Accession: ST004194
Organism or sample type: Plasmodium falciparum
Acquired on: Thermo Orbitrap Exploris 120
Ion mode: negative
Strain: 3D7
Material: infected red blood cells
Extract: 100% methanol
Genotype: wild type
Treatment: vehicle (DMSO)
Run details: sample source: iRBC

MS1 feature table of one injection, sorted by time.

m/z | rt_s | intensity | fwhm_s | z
566.552 | 182 | 3.7e5 | 96 | -
802.581 | 182 | 1.4e5 | 31 | -
703.512 | 182 | 1.4e5 | 57 | -
79.726 | 182 | 1.2e5 | 142 | -
421.227 | 182 | 9.5e4 | 20 | -
640.561 | 182 | 9.4e4 | 7 | -
85.029 | 182 | 9.3e4 | 26 | -
268.083 | 182 | 8.8e4 | 15 | -
130.087 | 182 | 8.4e4 | 32 | -
281.259 | 182 | 8.3e4 | 5 | -
328.156 | 182 | 6.6e4 | 16 | -
510.293 | 182 | 6.4e4 | 7 | -
584.357 | 183 | 2.0e5 | 27 | -
183.139 | 183 | 9.5e4 | 24 | -
751.548 | 184 | 5.3e5 | 140 | -
769.559 | 184 | 2.2e5 | 41 | -
632.599 | 184 | 1.2e5 | 40 | -
233.155 | 184 | 1.0e5 | 31 | -
726.545 | 184 | 9.9e4 | 29 | -
984.735 | 184 | 8.9e4 | 35 | -
702.509 | 184 | 2.6e5 | 52 | -
283.256 | 184 | 2.1e5 | 11 | -
88.285 | 184 | 1.2e5 | 82 | -
110.025 | 184 | 9.7e4 | 20 | -
845.639 | 184 | 8.9e4 | 19 | -
824.548 | 184 | 7.4e4 | 13 | -
352.322 | 184 | 7.2e4 | 8 | -
205.160 | 185 | 5.1e5 | 40 | -
79.615 | 185 | 3.2e5 | 145 | -
730.541 | 185 | 2.2e5 | 26 | -
567.555 | 185 | 1.7e5 | 51 | -
582.342 | 185 | 1.6e5 | 26 | -
701.533 | 185 | 9.5e4 | 42 | -
809.575 | 185 | 8.6e4 | 37 | -
621.602 | 185 | 8.6e4 | 11 | -
199.145 | 185 | 7.9e4 | 67 | -
278.221 | 185 | 7.0e4 | 5 | -
311.223 | 185 | 6.8e4 | 19 | -
125.900 | 185 | 6.6e4 | 4 | -
158.127 | 186 | 5.7e5 | 17 | -
820.623 | 186 | 1.0e5 | 26 | -
619.587 | 187 | 1.2e5 | 54 | -
752.558 | 187 | 1.0e5 | 12 | -
211.134 | 187 | 9.3e4 | 36 | -
731.544 | 188 | 1.3e5 | 44 | -
333.207 | 188 | 1.0e5 | 28 | -
191.108 | 189 | 9.1e4 | 18 | -
480.310 | 189 | 9.0e4 | 26 | -
93.021 | 189 | 8.1e4 | 8 | -
213.150 | 189 | 8.1e4 | 15 | -
724.500 | 189 | 6.5e4 | 6 | -
170.082 | 189 | 6.5e4 | 18 | -
478.294 | 190 | 1.8e5 | 21 | -
761.546 | 190 | 9.4e4 | 14 | -
173.118 | 191 | 2.8e5 | 14 | -
439.256 | 191 | 1.1e5 | 15 | -
116.072 | 191 | 7.1e4 | 12 | -
476.278 | 191 | 6.5e4 | 10 | -
226.181 | 192 | 2.1e5 | 25 | -
540.331 | 192 | 1.7e5 | 25 | -
257.155 | 192 | 1.2e5 | 17 | -
177.092 | 192 | 9.9e4 | 15 | -
500.278 | 192 | 7.5e4 | 16 | -
283.256 | 193 | 1.6e5 | 8 | -
185.106 | 193 | 8.7e4 | 5 | -
96.970 | 193 | 8.2e4 | 26 | -
556.326 | 194 | 3.5e5 | 20 | -
542.347 | 195 | 1.1e5 | 19 | -
792.595 | 195 | 9.9e4 | 43 | -
649.633 | 195 | 8.7e4 | 14 | -
621.602 | 195 | 6.6e4 | 8 | -
452.278 | 195 | 2.0e5 | 20 | -
343.130 | 195 | 9.7e4 | 23 | -
689.620 | 195 | 8.9e4 | 23 | -
829.608 | 195 | 8.6e4 | 25 | -
583.345 | 195 | 6.5e4 | 20 | -
557.329 | 196 | 9.9e4 | 19 | -
249.171 | 196 | 9.4e4 | 14 | -
386.182 | 196 | 7.0e4 | 7 | -
224.093 | 197 | 3.6e5 | 9 | -
448.307 | 197 | 2.5e5 | 11 | 1
155.108 | 197 | 1.9e5 | 16 | -
284.114 | 197 | 1.6e5 | 11 | -
141.092 | 197 | 1.3e5 | 14 | -
341.114 | 197 | 9.3e4 | 8 | -
848.657 | 197 | 9.2e4 | 15 | -
71.847 | 197 | 8.0e4 | 23 | -
674.646 | 197 | 6.3e4 | 9 | -
239.112 | 197 | 6.2e4 | 6 | -
741.499 | 198 | 3.2e5 | 14 | -
163.076 | 198 | 1.9e5 | 7 | -
526.315 | 198 | 1.8e5 | 18 | -
969.705 | 198 | 1.4e5 | 17 | 1
164.072 | 198 | 1.3e5 | 11 | -
335.223 | 198 | 7.3e4 | 17 | -
955.689 | 200 | 2.0e5 | 16 | 1
137.027 | 200 | 1.9e5 | 8 | -
79.276 | 200 | 9.4e4 | 10 | -
514.285 | 200 | 8.3e4 | 4 | -
255.114 | 201 | 3.8e5 | 6 | -
271.166 | 201 | 2.2e5 | 6 | -
268.083 | 201 | 1.8e5 | 5 | -
185.118 | 201 | 1.3e5 | 12 | -
271.109 | 201 | 7.7e4 | 5 | -
171.103 | 202 | 5.9e5 | 7 | -
243.171 | 202 | 2.3e5 | 5 | -
590.331 | 202 | 1.8e5 | 6 | -
75.278 | 202 | 1.7e5 | 7 | -
771.568 | 202 | 1.0e5 | 18 | -
254.103 | 203 | 6.2e5 | 5 | -
407.280 | 203 | 5.2e5 | 5 | -
228.160 | 203 | 5.1e5 | 5 | -
464.302 | 203 | 3.7e5 | 4 | -
408.225 | 203 | 3.7e5 | 4 | -
240.088 | 203 | 3.4e5 | 3 | -
287.150 | 203 | 3.3e5 | 5 | -
639.344 | 203 | 3.2e5 | 5 | 1
331.187 | 203 | 3.0e5 | 4 | -
157.087 | 203 | 2.8e5 | 5 | -
394.209 | 203 | 2.8e5 | 4 | -
183.103 | 203 | 2.6e5 | 5 | -
213.113 | 203 | 2.4e5 | 5 | -
201.113 | 203 | 2.3e5 | 5 | -
199.098 | 203 | 2.1e5 | 5 | -
257.151 | 203 | 1.9e5 | 6 | -
241.108 | 203 | 1.8e5 | 5 | -
257.103 | 203 | 1.7e5 | 5 | -
134.061 | 203 | 1.5e5 | 4 | -
217.108 | 203 | 1.5e5 | 5 | -
196.061 | 203 | 1.4e5 | 9 | -
349.202 | 203 | 1.4e5 | 5 | -
81.059 | 203 | 1.3e5 | 6 | -
269.103 | 203 | 1.3e5 | 6 | -
239.092 | 203 | 1.3e5 | 7 | -
245.139 | 203 | 1.2e5 | 4 | -
192.067 | 203 | 1.1e5 | 26 | -
255.124 | 203 | 1.1e5 | 11 | -
197.082 | 203 | 9.7e4 | 9 | -
143.035 | 203 | 8.4e4 | 47 | -
211.098 | 203 | 8.3e4 | 11 | -
173.082 | 203 | 6.8e4 | 37 | -
468.246 | 204 | 5.7e5 | 4 | -
688.332 | 204 | 5.1e5 | 4 | -
189.113 | 204 | 5.0e5 | 4 | -
229.156 | 204 | 4.4e5 | 4 | -
370.235 | 204 | 4.3e5 | 3 | -
241.144 | 204 | 4.0e5 | 4 | -
259.119 | 204 | 3.1e5 | 4 | -
273.134 | 204 | 3.0e5 | 4 | -
227.129 | 204 | 2.9e5 | 4 | -
227.093 | 204 | 2.9e5 | 5 | -
243.124 | 204 | 2.7e5 | 5 | -
226.108 | 204 | 2.7e5 | 5 | -
229.144 | 204 | 2.7e5 | 4 | -
215.092 | 204 | 2.6e5 | 7 | -
257.176 | 204 | 2.6e5 | 4 | -
547.317 | 204 | 2.4e5 | 6 | -
187.097 | 204 | 2.4e5 | 5 | -
317.114 | 204 | 2.4e5 | 4 | -
180.067 | 204 | 2.3e5 | 5 | -
599.305 | 204 | 2.1e5 | 4 | -
413.240 | 204 | 2.1e5 | 4 | -
389.135 | 204 | 2.1e5 | 4 | -
301.166 | 204 | 2.0e5 | 4 | -
229.108 | 204 | 1.9e5 | 5 | -
257.139 | 204 | 1.8e5 | 6 | -
210.077 | 204 | 1.7e5 | 4 | -
143.071 | 204 | 1.7e5 | 6 | -
271.119 | 204 | 1.7e5 | 5 | -
285.134 | 204 | 1.7e5 | 5 | -
159.066 | 204 | 1.6e5 | 3 | -
231.124 | 204 | 1.5e5 | 3 | -
303.145 | 204 | 1.5e5 | 3 | -
245.103 | 204 | 1.4e5 | 4 | -
215.129 | 204 | 1.4e5 | 9 | -
201.077 | 204 | 1.3e5 | 11 | -
171.066 | 204 | 1.3e5 | 7 | -
377.135 | 204 | 1.3e5 | 4 | -
315.145 | 204 | 1.2e5 | 5 | -
213.077 | 204 | 1.2e5 | 9 | -
256.083 | 204 | 1.1e5 | 4 | -
301.129 | 204 | 1.1e5 | 5 | -
169.087 | 204 | 1.0e5 | 10 | -
203.129 | 204 | 1.0e5 | 9 | -
299.150 | 204 | 9.0e4 | 5 | -
233.103 | 204 | 8.1e4 | 8 | -
438.236 | 205 | 2.7e5 | 5 | -
591.344 | 205 | 2.7e5 | 5 | -
569.265 | 205 | 1.7e5 | 3 | -
187.061 | 205 | 1.6e5 | 9 | -
426.236 | 205 | 1.5e5 | 4 | -
589.328 | 205 | 9.7e4 | 5 | -
649.411 | 205 | 1.5e5 | 4 | -
417.199 | 205 | 1.4e5 | 10 | -
74.025 | 205 | 1.0e5 | 61 | -
883.535 | 205 | 6.2e4 | 38 | -
695.508 | 206 | 2.9e5 | 12 | 1
116.928 | 206 | 1.8e5 | 15 | -
191.020 | 206 | 6.8e4 | 36 | -
306.077 | 207 | 1.1e5 | 64 | -
152.072 | 207 | 7.9e4 | 18 | -
329.172 | 207 | 7.7e4 | 9 | -
143.916 | 208 | 2.1e5 | 15 | -
164.035 | 208 | 1.4e5 | 70 | -
117.019 | 208 | 1.1e5 | 87 | -
165.019 | 208 | 7.4e4 | 41 | -
296.114 | 209 | 6.7e4 | 7 | -
107.934 | 209 | 6.1e4 | 5 | -
182.009 | 209 | 6.1e4 | 34 | -
310.130 | 210 | 1.4e5 | 18 | -
93.020 | 210 | 6.2e4 | 10 | -
283.256 | 211 | 1.4e5 | 14 | -
894.587 | 211 | 6.5e4 | 43 | -
201.124 | 212 | 1.5e5 | 28 | -
781.543 | 212 | 7.0e4 | 25 | -
739.512 | 213 | 4.9e5 | 51 | -
99.009 | 213 | 6.5e4 | 144 | -
283.256 | 214 | 1.2e5 | 5 | -
80.965 | 215 | 4.8e5 | 394 | -
91.040 | 215 | 7.1e4 | 78 | -
184.061 | 215 | 7.0e4 | 15 | -
139.007 | 215 | 6.4e4 | 53 | -
134.895 | 215 | 6.3e4 | 22 | -
93.020 | 216 | 6.6e4 | 11 | -
96.970 | 217 | 1.1e5 | 65 | -
687.521 | 217 | 9.9e4 | 53 | -
565.540 | 217 | 8.0e4 | 37 | -
283.256 | 218 | 1.4e5 | 5 | -
802.580 | 218 | 6.5e4 | 64 | -
169.098 | 220 | 1.9e5 | 63 | -
161.045 | 222 | 1.1e5 | 108 | -
359.125 | 222 | 1.1e5 | 22 | -
134.865 | 222 | 6.7e4 | 65 | -
731.543 | 223 | 1.6e5 | 94 | -
267.114 | 224 | 1.1e5 | 44 | -
612.529 | 224 | 7.8e4 | 64 | -
123.902 | 225 | 3.2e5 | 78 | -
136.040 | 225 | 2.0e5 | 43 | -
187.007 | 225 | 4.5e5 | 38 | 1
190.054 | 225 | 1.7e5 | 36 | -
88.040 | 227 | 9.9e4 | 171 | -
632.599 | 229 | 9.2e4 | 69 | -
640.561 | 229 | 6.9e4 | 28 | -
281.241 | 230 | 7.5e4 | 5 | -
82.505 | 230 | 7.1e4 | 92 | -
283.256 | 231 | 1.4e5 | 4 | -
85.029 | 231 | 8.4e4 | 46 | -
93.020 | 231 | 6.8e4 | 26 | -
283.256 | 234 | 1.3e5 | 5 | -
469.340 | 234 | 8.9e4 | 58 | -
255.242 | 234 | 7.1e4 | 24 | -
281.258 | 234 | 6.1e4 | 26 | -
700.529 | 235 | 1.9e5 | 156 | -
84.009 | 235 | 9.3e4 | 71 | -
1008.736 | 235 | 6.5e4 | 82 | -
306.252 | 238 | 6.4e4 | 86 | -
128.035 | 240 | 1.3e5 | 112 | -
281.239 | 241 | 6.3e4 | 14 | -
283.256 | 243 | 1.5e5 | 9 | -
701.533 | 244 | 9.2e4 | 75 | -
103.040 | 245 | 8.3e4 | 56 | -
353.049 | 246 | 1.2e5 | 37 | -
93.001 | 246 | 6.2e4 | 95 | -
187.109 | 246 | 6.4e4 | 38 | -
689.621 | 246 | 6.2e4 | 72 | -
93.020 | 248 | 8.0e4 | 17 | -
639.511 | 249 | 9.2e4 | 55 | -
632.635 | 249 | 8.9e4 | 73 | -
1007.732 | 249 | 8.8e4 | 78 | -
130.051 | 249 | 7.3e4 | 146 | -
255.242 | 249 | 7.0e4 | 16 | -
592.568 | 250 | 7.8e4 | 66 | -
281.259 | 250 | 6.6e4 | 22 | -
648.621 | 252 | 1.6e5 | 50 | -
283.256 | 252 | 1.4e5 | 8 | -
125.900 | 252 | 1.3e5 | 70 | -
638.545 | 252 | 6.6e4 | 69 | -
611.490 | 252 | 6.3e4 | 75 | -
132.868 | 254 | 1.1e5 | 66 | -
651.521 | 256 | 8.0e4 | 80 | -
709.610 | 256 | 6.7e4 | 80 | -
730.540 | 256 | 3.1e5 | 106 | -
665.537 | 257 | 6.1e5 | 104 | -
105.936 | 258 | 1.3e5 | 72 | -
620.599 | 259 | 2.2e5 | 89 | -
726.545 | 259 | 1.0e5 | 99 | -
138.056 | 260 | 1.1e5 | 31 | -
283.256 | 260 | 1.1e5 | 9 | -
217.119 | 260 | 9.2e4 | 33 | -
102.056 | 261 | 1.1e5 | 107 | -
780.588 | 261 | 6.4e4 | 8 | -
768.556 | 262 | 3.6e5 | 153 | -
255.226 | 262 | 6.5e4 | 16 | -
674.646 | 263 | 1.1e5 | 72 | -
283.256 | 264 | 1.3e5 | 10 | -
71.847 | 264 | 1.1e5 | 83 | -
255.224 | 266 | 7.3e4 | 37 | -
621.602 | 267 | 1.1e5 | 70 | -
672.630 | 267 | 7.9e4 | 77 | -
987.755 | 268 | 1.3e5 | 66 | -
639.558 | 268 | 1.1e5 | 94 | -
130.087 | 268 | 8.3e4 | 159 | -
1009.748 | 269 | 2.4e5 | 84 | 1
1011.763 | 271 | 6.0e5 | 85 | -
778.577 | 271 | 3.2e5 | 103 | 1
648.631 | 271 | 2.8e5 | 82 | -
660.630 | 271 | 7.7e4 | 11 | -
983.732 | 272 | 1.8e5 | 101 | -
747.564 | 272 | 7.5e4 | 110 | -
753.563 | 272 | 6.2e4 | 91 | -
255.242 | 273 | 6.6e4 | 22 | -
283.256 | 274 | 1.4e5 | 9 | -
758.571 | 274 | 9.3e4 | 80 | -
666.540 | 275 | 2.7e5 | 106 | -
649.635 | 276 | 1.9e5 | 68 | 1
415.183 | 278 | 9.7e4 | 44 | -
1036.767 | 278 | 8.1e4 | 77 | -
1039.794 | 279 | 1.5e5 | 75 | -
667.543 | 280 | 7.6e4 | 73 | -
270.252 | 280 | 7.0e4 | 107 | -
1033.748 | 282 | 7.8e4 | 87 | -
92.022 | 283 | 8.5e4 | 36 | -
648.620 | 284 | 1.2e5 | 9 | -
1038.783 | 284 | 8.7e4 | 65 | -
75.007 | 285 | 1.7e5 | 12 | -
1040.798 | 285 | 1.1e5 | 60 | -
1035.763 | 285 | 1.0e5 | 79 | -
93.020 | 285 | 8.4e4 | 15 | -
985.748 | 286 | 5.8e5 | 90 | 1
1012.767 | 287 | 4.1e5 | 83 | 1
1037.779 | 287 | 1.5e5 | 70 | -
984.736 | 287 | 1.3e5 | 89 | -
1015.786 | 288 | 7.4e4 | 49 | -
255.224 | 290 | 7.2e4 | 87 | -
728.560 | 291 | 2.7e5 | 87 | -
1014.782 | 294 | 2.2e5 | 71 | -
93.020 | 294 | 7.1e4 | 7 | -
746.562 | 295 | 3.2e5 | 103 | -
780.591 | 295 | 8.5e4 | 53 | -
675.649 | 295 | 7.2e4 | 91 | -
863.621 | 300 | 9.3e4 | 50 | -
199.134 | 300 | 6.6e4 | 86 | -
283.256 | 301 | 1.1e5 | 16 | -
752.558 | 302 | 6.9e4 | 22 | -
279.191 | 305 | 7.5e4 | 42 | -
829.608 | 306 | 8.5e4 | 36 | -
93.020 | 311 | 8.0e4 | 10 | -
641.573 | 314 | 2.1e5 | 83 | -
77.013 | 321 | 2.2e5 | 75 | -
71.014 | 323 | 1.1e5 | 57 | -
277.194 | 323 | 6.2e4 | 9 | -
108.996 | 325 | 1.3e5 | 80 | -
642.576 | 326 | 1.0e5 | 62 | -
114.936 | 328 | 6.8e5 | 9 | -
279.191 | 329 | 6.6e4 | 8 | -
208.061 | 329 | 6.3e4 | 30 | -
293.206 | 330 | 7.3e4 | 28 | -
130.931 | 331 | 4.9e5 | 35 | -
123.902 | 331 | 3.8e5 | 43 | -
313.078 | 331 | 1.5e5 | 93 | -
125.900 | 331 | 1.4e5 | 42 | -
196.867 | 331 | 8.9e4 | 33 | -
291.164 | 331 | 6.5e4 | 21 | -
194.869 | 332 | 1.2e5 | 15 | -
235.170 | 332 | 8.1e4 | 44 | -
481.332 | 332 | 6.9e4 | 17 | -
75.010 | 333 | 3.5e5 | 11 | -
739.004 | 333 | 7.9e4 | 21 | -
240.059 | 333 | 7.5e4 | 78 | -
888.569 | 333 | 7.2e4 | 46 | -
213.186 | 334 | 1.0e5 | 50 | -
212.835 | 334 | 9.5e4 | 25 | -
293.187 | 334 | 7.9e4 | 8 | -
251.096 | 334 | 6.6e4 | 57 | -
277.194 | 334 | 6.5e4 | 19 | -
165.041 | 335 | 3.5e5 | 211 | -
214.833 | 335 | 7.5e4 | 38 | -
93.020 | 335 | 7.5e4 | 6 | -
233.155 | 335 | 6.9e4 | 57 | -
91.030 | 337 | 3.9e5 | 71 | -
132.929 | 338 | 2.3e5 | 35 | -
306.219 | 339 | 5.2e5 | 80 | -
279.180 | 339 | 4.5e5 | 73 | -
293.165 | 339 | 8.6e4 | 30 | -
115.004 | 339 | 7.0e4 | 68 | -
270.216 | 339 | 6.2e4 | 30 | -
133.087 | 340 | 2.6e5 | 8 | -
702.517 | 341 | 1.1e5 | 7 | -
121.041 | 341 | 6.7e4 | 149 | -
127.897 | 341 | 6.1e4 | 28 | -
394.270 | 343 | 1.2e5 | 35 | -
361.260 | 343 | 8.2e4 | 68 | -
283.256 | 343 | 6.6e4 | 12 | -
393.263 | 343 | 6.5e4 | 40 | -
295.183 | 344 | 1.7e5 | 49 | -
125.899 | 344 | 9.4e4 | 38 | -
536.505 | 344 | 6.7e4 | 29 | -
90.010 | 345 | 1.8e5 | 165 | -
280.183 | 345 | 8.7e4 | 41 | -
235.134 | 346 | 6.2e4 | 49 | -
